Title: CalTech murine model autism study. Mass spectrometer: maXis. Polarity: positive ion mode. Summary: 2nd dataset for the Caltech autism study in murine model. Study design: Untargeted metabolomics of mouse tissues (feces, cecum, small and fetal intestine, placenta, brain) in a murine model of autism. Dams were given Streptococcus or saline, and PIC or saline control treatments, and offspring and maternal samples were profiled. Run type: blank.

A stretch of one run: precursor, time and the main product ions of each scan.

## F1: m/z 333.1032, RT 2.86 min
M/Z  relative abundance
97.093  5
119.091  4
139.073  4
143.031  5
151.088  4
158.020  4
173.014  5
176.024  6
186.993  4
188.998  4
198.072  5
215.070  4
222.001  6
230.047  30
230.966  4
231.088  4
240.112  4
247.057  4
259.006  4
265.020  5
288.017  5
289.116  4
297.284  5
307.182  5
314.088  7
331.135  4
331.218  12
333.107  100

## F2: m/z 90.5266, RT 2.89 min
M/Z  relative abundance
76.515  14
79.018  43
85.521  10
88.023  100
88.523  4

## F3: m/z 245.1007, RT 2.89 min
M/Z  relative abundance
112.030  12
112.990  9
144.077  6
149.010  12
158.982  6
167.016  8
180.980  11
183.182  8
185.048  11
186.995  8
200.032  7
206.997  9
209.152  10
227.199  11
229.135  9
245.099  100

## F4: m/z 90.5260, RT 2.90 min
M/Z  relative abundance
79.019  17
85.519  6
88.023  100
88.526  12

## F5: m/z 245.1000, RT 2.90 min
M/Z  relative abundance
83.050  6
98.975  10
102.969  7
109.103  6
124.091  11
128.043  9
131.082  7
137.011  9
149.014  13
150.129  7
165.066  8
169.018  7
175.038  7
176.025  7
177.107  7
183.175  6
184.991  19
198.056  8
198.987  6
199.033  7
208.078  8
215.092  8
216.996  8
224.117  6
227.025  8
234.102  11
237.086  7
245.099  100

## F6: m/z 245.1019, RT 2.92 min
M/Z  relative abundance
117.069  8
135.966  7
149.012  7
151.004  6
152.911  13
162.098  7
166.979  9
176.096  7
192.134  13
208.022  6
209.015  8
209.090  7
237.003  8
245.100  100

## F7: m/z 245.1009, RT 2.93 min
M/Z  relative abundance
113.096  3
124.122  3
130.997  4
149.013  4
167.017  4
168.959  4
169.019  4
184.987  12
186.917  3
192.066  8
198.994  2
201.098  5
203.142  3
203.958  3
211.010  3
211.168  4
222.020  2
223.218  4
227.172  4
239.056  4
245.101  100

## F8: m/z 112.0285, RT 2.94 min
M/Z  relative abundance
75.012  4
75.042  3
84.014  7
88.024  6
89.027  3
90.015  7
90.061  2
92.977  3
93.020  22
94.014  1
95.084  2
97.029  9
99.020  8
100.027  5
103.030  3
106.034  2
109.044  3
112.029  100

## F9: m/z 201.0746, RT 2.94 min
M/Z  relative abundance
88.074  11
115.973  6
124.085  12
126.033  9
128.952  7
130.084  6
146.959  10
157.979  6
158.955  9
163.025  6
176.976  16
177.959  8
183.139  5
194.991  12
198.976  9
201.075  100

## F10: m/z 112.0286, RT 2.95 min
M/Z  relative abundance
79.012  2
80.021  3
82.981  2
84.012  5
88.024  9
89.024  2
90.011  3
93.021  21
94.021  4
97.008  3
97.029  12
97.095  3
99.023  15
100.033  4
102.024  2
103.026  2
104.032  2
104.967  2
109.038  5
110.030  2
112.029  100

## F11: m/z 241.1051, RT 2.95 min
M/Z  relative abundance
113.097  11
131.056  12
142.162  10
171.013  12
179.120  15
180.089  15
181.060  21
195.123  8
195.974  8
197.075  14
200.199  12
223.122  8
225.156  12
241.104  100

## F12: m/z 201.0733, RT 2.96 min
M/Z  relative abundance
86.957  9
123.050  5
127.072  7
129.996  6
141.050  4
149.011  4
149.037  11
162.027  5
178.113  5
178.972  5
179.003  5
201.073  100

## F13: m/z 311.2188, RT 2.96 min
M/Z  relative abundance
94.045  7
121.027  8
141.088  10
141.126  8
151.031  8
151.077  9
167.032  9
173.095  8
196.059  8
219.091  8
222.034  12
230.142  10
235.055  15
235.094  13
239.046  15
240.064  11
240.260  8
247.084  10
271.119  10
274.053  10
279.187  8
291.901  9
291.951  9
292.063  8
294.150  9
309.131  24
309.196  22
311.217  100

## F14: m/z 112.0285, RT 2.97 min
M/Z  relative abundance
79.017  5
84.016  5
88.023  5
88.099  3
89.886  1
90.112  3
91.031  4
93.020  27
97.028  2
98.015  2
99.021  8
100.015  4
103.004  2
109.971  1
112.028  100

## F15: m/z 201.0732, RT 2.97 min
M/Z  relative abundance
99.986  11
127.076  8
128.952  11
150.974  10
156.004  16
158.960  17
176.970  19
177.973  9
180.080  10
185.071  23
201.074  100

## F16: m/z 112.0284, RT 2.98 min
M/Z  relative abundance
75.008  3
79.019  3
82.979  5
84.015  6
88.000  4
88.024  13
90.015  3
93.004  4
93.020  24
96.078  1
97.028  15
99.019  24
100.032  3
103.023  5
106.027  6
109.037  8
112.029  100

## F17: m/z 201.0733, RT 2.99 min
M/Z  relative abundance
88.079  9
93.063  7
95.015  12
99.084  7
109.078  9
131.974  6
151.982  8
173.084  11
176.968  7
177.955  14
178.974  7
187.060  12
193.096  11
194.986  7
201.073  100

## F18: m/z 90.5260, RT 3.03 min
M/Z  relative abundance
79.020  37
80.620  5
81.518  7
85.522  9
86.992  8
88.023  100

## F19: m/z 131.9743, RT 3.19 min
M/Z  relative abundance
86.098  16
87.098  5
89.968  6
93.023  17
104.003  8
106.033  8
112.028  100
113.966  29
121.036  44
121.967  10
122.019  7
131.973  8

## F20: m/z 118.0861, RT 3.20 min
M/Z  relative abundance
107.021  12
118.086  100

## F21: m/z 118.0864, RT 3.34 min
M/Z  relative abundance
91.055  8
118.085  100

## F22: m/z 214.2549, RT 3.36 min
M/Z  relative abundance
112.030  7
132.069  6
141.116  6
149.011  7
150.942  7
155.998  4
166.047  4
173.002  7
176.973  4
189.041  5
192.079  7
195.083  7
195.117  7
196.119  4
200.097  7
205.042  5
212.115  6
214.253  100

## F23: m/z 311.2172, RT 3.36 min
M/Z  relative abundance
93.036  12
107.092  19
137.133  17
141.126  11
146.029  10
149.012  25
187.034  20
193.158  11
195.024  13
211.197  11
231.174  12
232.083  15
235.050  17
237.033  9
244.888  11
248.917  9
249.052  9
270.273  11
271.146  13
274.092  27
283.067  11
283.166  10
286.922  14
292.105  10
304.086  10
308.699  17
309.132  16
311.220  100

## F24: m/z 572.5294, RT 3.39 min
M/Z  relative abundance
86.095  14
129.098  12
131.002  19
135.080  12
149.013  14
164.981  10
209.096  14
246.924  13
272.996  13
321.928  12
327.011  18
327.091  16
337.888  10
341.934  10
360.980  11
362.906  12
377.001  10
433.479  12
451.955  11
472.405  10
492.045  11
507.124  10
526.434  11
526.502  100
526.742  14
527.001  47
529.010  11
566.634  13

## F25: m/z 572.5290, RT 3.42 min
M/Z  relative abundance
149.016  22
151.005  9
167.022  9
177.017  11
193.130  13
211.142  8
217.915  10
313.072  10
352.055  8
373.176  8
395.479  10
400.754  12
432.300  9
443.025  8
451.098  9
451.498  21
453.169  10
453.837  8
469.975  9
479.886  9
489.477  14
516.415  10
526.504  100
526.983  21
527.010  28
527.499  18
535.519  12
570.795  10

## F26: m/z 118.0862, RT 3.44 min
M/Z  relative abundance
116.973  3
117.037  5
117.995  4
118.086  100

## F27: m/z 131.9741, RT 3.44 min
M/Z  relative abundance
84.017  5
86.097  22
87.045  4
90.907  5
93.018  8
99.020  13
103.053  6
112.028  100
113.057  5
113.963  4
119.009  14
119.044  6
121.014  7
121.033  12
131.973  22

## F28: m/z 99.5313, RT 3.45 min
M/Z  relative abundance
81.069  24
87.003  24
88.023  66
96.010  60
97.029  100
98.018  27

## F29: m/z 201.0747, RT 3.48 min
M/Z  relative abundance
83.086  24
128.948  40
152.015  19
158.965  100
173.123  40
176.972  48
180.040  41

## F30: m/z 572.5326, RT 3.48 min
M/Z  relative abundance
131.000  19
167.021  14
227.205  8
228.024  6
259.952  7
308.945  7
310.941  6
319.964  9
330.964  7
379.884  8
385.140  7
396.084  7
407.493  8
429.200  8
442.487  8
454.972  9
472.940  7
474.052  6
479.162  7
507.496  8
526.510  100
527.001  12
527.508  9
527.567  9
533.474  7
540.007  9
546.998  6
565.977  7

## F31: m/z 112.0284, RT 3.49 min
M/Z  relative abundance
75.047  3
79.017  4
79.097  1
84.014  3
84.081  2
88.022  15
90.018  3
93.005  2
93.021  9
94.022  3
95.018  2
97.005  2
97.030  10
98.017  2
99.022  16
99.978  2
100.029  5
101.017  4
103.021  2
112.029  100

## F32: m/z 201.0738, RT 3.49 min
M/Z  relative abundance
87.028  12
120.019  10
157.086  6
158.023  6
158.963  6
176.973  7
178.974  6
182.975  9
185.069  7
185.099  7
190.036  8
201.075  100

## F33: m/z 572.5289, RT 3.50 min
M/Z  relative abundance
149.008  10
156.043  10
167.003  14
187.039  11
225.162  12
246.986  11
247.931  16
258.879  13
293.937  10
359.911  10
376.041  10
380.223  13
409.199  9
430.192  9
432.457  10
441.475  11
444.191  10
472.664  11
473.664  16
474.672  9
483.197  11
524.110  9
526.509  100
527.007  25
537.515  10
542.185  13
552.054  11
555.965  17

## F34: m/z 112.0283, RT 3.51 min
M/Z  relative abundance
79.018  5
84.016  3
88.023  10
91.013  2
93.020  23
97.008  3
97.028  18
99.022  15
112.029  100

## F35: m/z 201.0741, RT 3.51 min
M/Z  relative abundance
108.046  5
128.951  9
141.130  12
168.970  9
169.004  14
171.982  6
177.145  7
181.979  9
182.169  9
195.012  10
201.071  100

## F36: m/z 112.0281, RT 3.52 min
M/Z  relative abundance
79.018  3
88.025  16
90.020  4
91.026  3
93.020  23
97.028  16
99.021  15
100.029  3
105.043  1
109.020  5
112.028  100

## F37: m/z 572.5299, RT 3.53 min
M/Z  relative abundance
181.036  11
223.057  13
230.256  15
241.031  12
244.934  12
269.982  19
303.156  12
341.027  12
346.936  12
357.931  11
393.919  16
459.900  15
461.043  12
462.006  16
467.099  12
473.204  19
482.727  13
484.033  18
498.491  11
504.991  19
526.509  100
527.238  21
543.495  11
545.962  11
546.834  11
550.167  12
565.986  12
570.776  16

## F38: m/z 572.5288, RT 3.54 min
M/Z  relative abundance
115.072  12
124.088  18
149.012  9
167.021  17
197.107  12
211.110  10
341.904  10
369.206  10
394.183  13
423.194  16
425.820  10
429.820  10
467.780  10
479.124  9
481.254  9
490.935  9
493.571  20
507.493  12
514.888  12
514.952  13
518.087  16
526.462  32
526.506  100
527.007  29
535.507  22
565.962  14
569.153  9
570.599  10

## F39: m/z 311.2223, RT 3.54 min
M/Z  relative abundance
100.947  12
115.042  11
124.991  11
135.081  8
149.012  10
157.018  9
184.991  10
192.181  10
196.174  9
197.989  10
221.035  10
228.015  10
235.041  10
245.978  13
247.197  8
256.011  11
259.204  13
269.024  11
274.087  14
275.082  10
283.084  10
288.148  13
292.105  11
293.059  10
293.207  15
309.133  24
309.222  16
311.222  100

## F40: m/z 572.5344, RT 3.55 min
M/Z  relative abundance
149.020  19
167.023  43
201.994  19
207.054  18
225.027  13
284.982  12
291.083  14
291.902  12
316.944  15
342.976  14
358.937  16
393.194  16
413.026  14
433.984  12
451.485  16
457.198  14
465.742  15
473.471  14
498.715  15
507.500  19
507.915  15
526.509  100
527.003  40
527.517  13
528.510  31
529.010  13
535.507  38
565.977  13

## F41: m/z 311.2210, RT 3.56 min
M/Z  relative abundance
149.012  49
167.197  16
168.068  13
173.099  14
180.151  9
181.016  15
181.038  16
193.131  11
217.048  11
227.188  11
229.260  15
235.025  14
237.027  14
237.969  14
239.044  10
246.870  15
247.086  22
248.209  19
251.102  13
251.202  10
267.197  13
274.065  10
287.064  23
297.709  14
309.054  14
309.131  22
309.206  20
311.221  100

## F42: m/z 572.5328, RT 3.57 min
M/Z  relative abundance
116.074  16
124.987  12
149.010  15
164.984  12
167.031  16
212.943  9
225.102  15
259.112  13
281.998  15
291.004  10
297.916  9
330.896  10
331.220  10
332.842  9
363.880  10
364.701  10
410.912  10
453.946  22
482.081  11
526.508  100
527.020  25
527.492  11
530.250  10
535.526  19
555.521  12
559.972  9
567.132  12
570.096  9

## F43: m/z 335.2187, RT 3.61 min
M/Z  relative abundance
119.088  10
130.930  9
131.004  8
149.012  9
151.008  9
158.909  6
167.023  16
187.010  10
194.083  8
207.056  9
208.885  6
209.019  7
217.117  6
221.111  8
226.952  9
238.005  9
270.083  6
278.947  7
279.220  6
280.227  6
281.014  9
306.124  8
312.972  8
317.073  7
322.079  7
322.905  6
333.205  35
335.219  100

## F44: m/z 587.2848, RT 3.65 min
M/Z  relative abundance
173.080  54
174.080  4
437.149  7
437.197  100
438.196  16
439.199  6
499.159  6

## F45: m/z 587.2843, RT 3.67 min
M/Z  relative abundance
86.071  4
173.076  43
173.129  4
319.084  6
331.039  5
398.212  6
403.981  4
432.798  4
434.992  4
437.192  100
438.195  29
439.199  6
492.142  11
495.823  4
511.575  5
578.293  5

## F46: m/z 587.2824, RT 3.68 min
M/Z  relative abundance
158.132  7
173.078  96
177.093  10
241.133  8
273.088  8
273.160  7
278.089  10
300.124  7
395.181  7
395.478  9
424.002  9
428.844  8
437.066  8
437.193  100
438.197  28
439.194  10
441.364  10
451.494  7
453.727  10
486.961  7
489.165  7
492.140  8
493.549  10
500.410  8
507.870  9
508.818  8
558.151  10
559.145  12

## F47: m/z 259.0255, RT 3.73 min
M/Z  relative abundance
112.993  8
131.001  48
149.017  27
161.084  5
166.978  21
167.024  22
177.005  7
181.000  7
184.990  69
185.033  6
186.986  13
188.095  6
199.008  7
199.073  5
199.113  9
201.019  9
202.999  31
204.001  10
204.997  16
211.042  7
212.134  7
223.017  7
223.048  100
235.075  7
236.109  9
253.082  6
257.097  8
259.027  74

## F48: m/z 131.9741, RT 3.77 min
M/Z  relative abundance
93.018  5
112.029  100
121.036  10
121.966  7
131.972  18

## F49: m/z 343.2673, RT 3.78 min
M/Z  relative abundance
77.008  8
81.071  4
95.015  7
97.014  4
113.025  9
121.087  5
163.076  8
164.078  5
177.160  5
206.030  5
207.029  5
242.996  4
247.238  6
265.916  6
268.728  4
295.062  4
297.262  4
298.066  5
307.088  6
311.964  5
325.254  100
326.223  5
326.256  12
327.264  10
336.222  4
341.263  6
343.267  71

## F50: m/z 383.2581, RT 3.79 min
M/Z  relative abundance
141.022  7
167.020  7
168.995  6
182.028  6
205.994  8
207.057  11
242.870  5
247.086  5
257.006  5
262.910  7
289.013  7
301.115  7
305.284  6
308.973  4
311.944  9
316.845  8
323.187  6
328.998  5
329.184  5
336.988  8
337.045  6
338.895  7
347.122  5
364.974  8
367.044  5
379.786  6
381.238  10
383.262  100

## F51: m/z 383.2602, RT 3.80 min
M/Z  relative abundance
85.100  5
113.027  3
135.043  4
146.083  5
177.107  5
182.025  4
184.993  5
199.076  5
225.041  3
261.924  5
279.112  4
287.038  3
289.112  5
290.960  4
293.909  3
306.086  5
315.958  4
320.989  4
323.829  4
324.038  4
331.151  4
345.119  5
364.265  4
376.859  6
381.150  5
381.176  4
381.255  5
383.261  100
